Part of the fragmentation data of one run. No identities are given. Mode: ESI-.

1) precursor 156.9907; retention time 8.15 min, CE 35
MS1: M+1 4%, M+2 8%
strong, > 10 % | 59.0135

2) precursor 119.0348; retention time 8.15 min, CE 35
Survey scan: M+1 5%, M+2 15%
strong, > 10 % | 59.0135

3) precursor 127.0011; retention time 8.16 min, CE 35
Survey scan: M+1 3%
strong, > 10 % | 59.0135
weak, ≤ 10 % | 78.9409, 69.0957, 65.9651

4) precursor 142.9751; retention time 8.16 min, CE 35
strong, > 10 % | 59.0135
weak, ≤ 10 % | 99.0060, 80.9162, 61.0176, 60.0167

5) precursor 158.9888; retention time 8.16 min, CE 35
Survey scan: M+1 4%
strong, > 10 % | 59.0135
weak, ≤ 10 % | 61.0176, 60.9927, 60.0168

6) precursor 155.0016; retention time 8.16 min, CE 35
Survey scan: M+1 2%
strong, > 10 % | 59.0135

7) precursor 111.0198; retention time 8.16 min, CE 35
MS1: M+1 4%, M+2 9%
strong, > 10 % | 111.0195, 94.4979, 50.6031

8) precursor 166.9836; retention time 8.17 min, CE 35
strong, > 10 % | 166.9833, 154.8286, 148.9725, 138.9519, 120.9409, 104.8571, 97.8801, 52.9047, 50.9534

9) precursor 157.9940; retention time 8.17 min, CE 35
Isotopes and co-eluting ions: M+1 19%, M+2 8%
strong, > 10 % | 60.0169, 59.0135

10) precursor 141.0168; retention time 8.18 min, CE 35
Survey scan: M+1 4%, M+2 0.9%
strong, > 10 % | 59.0135

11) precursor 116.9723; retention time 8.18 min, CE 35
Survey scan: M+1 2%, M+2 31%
strong, > 10 % | 99.9253, 80.9884, 73.0290, 59.0134, 55.9532

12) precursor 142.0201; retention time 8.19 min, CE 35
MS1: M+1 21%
strong, > 10 % | 60.0169, 59.0135
weak, ≤ 10 % | 75.8866

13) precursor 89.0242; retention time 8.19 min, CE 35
strong, > 10 % | 89.0237, 57.7198, 55.2738, 51.9453, 50.0747

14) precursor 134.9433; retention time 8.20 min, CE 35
strong, > 10 % | 130.8963, 93.0406, 59.0134

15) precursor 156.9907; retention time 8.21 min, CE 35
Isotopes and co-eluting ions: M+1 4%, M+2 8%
strong, > 10 % | 59.0135

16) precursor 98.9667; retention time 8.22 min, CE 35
strong, > 10 % | 95.4419, 92.2884, 72.6859, 70.8795, 65.1758, 60.9926, 59.0136

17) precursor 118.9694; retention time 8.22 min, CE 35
strong, > 10 % | 59.0135

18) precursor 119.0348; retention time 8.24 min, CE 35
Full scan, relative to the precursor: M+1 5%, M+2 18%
strong, > 10 % | 59.0135

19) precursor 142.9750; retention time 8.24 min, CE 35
strong, > 10 % | 59.0135
weak, ≤ 10 % | 80.9163, 61.0176, 60.0167

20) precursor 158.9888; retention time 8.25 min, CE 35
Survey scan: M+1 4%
strong, > 10 % | 59.0135
weak, ≤ 10 % | 61.0176, 60.0167

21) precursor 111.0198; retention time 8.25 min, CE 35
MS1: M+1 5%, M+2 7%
strong, > 10 % | 111.0194, 103.4061, 57.8602, 54.9767, 53.9668

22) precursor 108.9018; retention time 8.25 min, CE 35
strong, > 10 % | 90.0712, 78.0867, 63.8877, 50.9919

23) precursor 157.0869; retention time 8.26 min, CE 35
strong, > 10 % | 59.0135

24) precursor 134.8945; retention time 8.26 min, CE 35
strong, > 10 % | 134.8940, 112.9843, 107.0359, 85.1099, 67.9577, 59.0134

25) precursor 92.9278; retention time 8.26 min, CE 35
strong, > 10 % | 88.9875, 82.0484, 65.0141, 59.0134

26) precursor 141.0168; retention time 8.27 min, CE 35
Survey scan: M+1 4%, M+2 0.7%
strong, > 10 % | 59.0135

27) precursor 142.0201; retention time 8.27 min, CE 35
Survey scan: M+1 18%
strong, > 10 % | 60.0168, 59.0135

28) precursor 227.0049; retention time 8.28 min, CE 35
strong, > 10 % | 166.9831, 148.9728, 59.0135
weak, ≤ 10 % | 193.1712

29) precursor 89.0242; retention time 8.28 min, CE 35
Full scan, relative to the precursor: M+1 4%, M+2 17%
strong, > 10 % | 89.0238, 82.2028, 81.9299, 66.3733, 55.7454, 51.9376

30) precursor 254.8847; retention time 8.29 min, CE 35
strong, > 10 % | 59.0135
weak, ≤ 10 % | 249.0506, 247.1110, 156.9901, 116.9720, 74.8755, 74.0226

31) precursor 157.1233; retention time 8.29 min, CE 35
strong, > 10 % | 59.0135

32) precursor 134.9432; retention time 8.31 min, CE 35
strong, > 10 % | 108.1323, 99.9252, 59.0134

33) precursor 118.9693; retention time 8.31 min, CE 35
strong, > 10 % | 59.0135

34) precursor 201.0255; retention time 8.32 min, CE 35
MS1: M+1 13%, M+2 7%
strong, > 10 % | 173.5438, 171.8678, 131.8506, 98.3473, 96.4957, 85.8132, 83.8110, 79.6464, 59.0135, 51.0890

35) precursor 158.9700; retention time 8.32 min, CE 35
strong, > 10 % | 59.0135
weak, ≤ 10 % | 61.0176, 60.0168

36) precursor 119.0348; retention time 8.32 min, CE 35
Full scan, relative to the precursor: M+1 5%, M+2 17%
strong, > 10 % | 59.0135

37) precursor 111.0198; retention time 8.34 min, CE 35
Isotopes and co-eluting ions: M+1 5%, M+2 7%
strong, > 10 % | 111.0194, 108.4553, 79.4213, 69.0093, 67.0611, 66.7534, 60.5377, 51.7318

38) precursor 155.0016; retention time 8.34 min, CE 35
strong, > 10 % | 59.0135
weak, ≤ 10 % | 76.9695

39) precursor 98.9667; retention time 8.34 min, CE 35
strong, > 10 % | 82.9176, 60.9927, 59.0135, 50.9693

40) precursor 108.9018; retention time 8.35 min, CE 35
strong, > 10 % | 96.2242, 94.0397, 86.6162, 79.6967, 73.7362, 68.9395, 64.7713, 62.8556, 55.3600, 53.0941

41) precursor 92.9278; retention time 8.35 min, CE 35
strong, > 10 % | 77.9606, 77.0150, 65.0140

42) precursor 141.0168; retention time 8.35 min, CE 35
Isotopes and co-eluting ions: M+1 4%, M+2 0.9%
strong, > 10 % | 59.0135

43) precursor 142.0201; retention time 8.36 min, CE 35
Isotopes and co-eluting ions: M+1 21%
strong, > 10 % | 60.0168, 59.0135
weak, ≤ 10 % | 119.0428, 83.9783

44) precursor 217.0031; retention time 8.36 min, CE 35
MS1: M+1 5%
strong, > 10 % | 174.9918, 59.0135
weak, ≤ 10 % | 132.9500, 116.1167

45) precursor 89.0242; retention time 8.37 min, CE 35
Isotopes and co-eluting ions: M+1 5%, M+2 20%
strong, > 10 % | 89.0239, 83.7895, 77.9596, 76.6540, 51.3503, 50.7223

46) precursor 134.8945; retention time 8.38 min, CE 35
strong, > 10 % | 134.8941, 105.0059, 99.9254, 69.8865, 59.0133, 53.9961

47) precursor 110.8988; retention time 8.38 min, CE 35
strong, > 10 % | 108.6786, 91.2182, 79.3877, 79.0327, 78.3662, 63.2506, 54.1772

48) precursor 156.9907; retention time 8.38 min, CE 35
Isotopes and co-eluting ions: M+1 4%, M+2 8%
strong, > 10 % | 59.0135

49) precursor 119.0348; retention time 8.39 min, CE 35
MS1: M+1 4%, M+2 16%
strong, > 10 % | 59.0135

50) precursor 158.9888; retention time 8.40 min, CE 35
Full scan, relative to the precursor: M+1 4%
strong, > 10 % | 59.0135
weak, ≤ 10 % | 61.0177, 60.9927, 60.0167

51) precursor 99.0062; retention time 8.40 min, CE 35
strong, > 10 % | 60.9926, 59.0135, 58.7432

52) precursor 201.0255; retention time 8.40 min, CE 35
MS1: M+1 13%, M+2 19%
strong, > 10 % | 148.8128, 138.8667, 121.8773, 59.0135

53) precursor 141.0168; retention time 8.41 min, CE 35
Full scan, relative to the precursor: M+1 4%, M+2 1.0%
strong, > 10 % | 59.0135

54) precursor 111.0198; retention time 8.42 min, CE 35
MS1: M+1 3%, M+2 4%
strong, > 10 % | 111.0195, 99.9570, 90.0302, 69.6780, 62.7567, 60.2060, 58.4378

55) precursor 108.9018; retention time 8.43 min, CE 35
strong, > 10 % | 99.6156, 86.7319, 79.0231, 74.9782, 72.5373, 60.2996

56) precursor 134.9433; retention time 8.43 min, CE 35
strong, > 10 % | 99.9253, 97.0323, 92.0249, 59.0134

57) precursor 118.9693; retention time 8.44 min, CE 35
strong, > 10 % | 59.0135

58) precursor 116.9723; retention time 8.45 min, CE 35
strong, > 10 % | 113.9395, 99.9253, 86.0949, 81.9370, 75.0816, 73.0289, 63.0400, 59.0133, 51.9419

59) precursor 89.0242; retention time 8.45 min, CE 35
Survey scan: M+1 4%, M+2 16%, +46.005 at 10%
strong, > 10 % | 89.0238, 80.0582, 74.9957, 56.9070, 55.0868

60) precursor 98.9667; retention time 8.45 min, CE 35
strong, > 10 % | 96.3652, 79.6798, 77.9252, 70.6056, 69.7170, 63.3102, 60.9926, 59.5736, 59.0135, 54.8081

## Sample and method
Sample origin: Vibrio cholerae
Mass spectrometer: Thermo Fusion Orbitrap
Study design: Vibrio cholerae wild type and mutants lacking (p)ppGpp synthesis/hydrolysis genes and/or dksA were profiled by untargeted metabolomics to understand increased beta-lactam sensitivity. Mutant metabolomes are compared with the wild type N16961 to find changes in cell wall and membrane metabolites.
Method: hilic neg
Material: bacterial cells
Strain: N16961 background
Run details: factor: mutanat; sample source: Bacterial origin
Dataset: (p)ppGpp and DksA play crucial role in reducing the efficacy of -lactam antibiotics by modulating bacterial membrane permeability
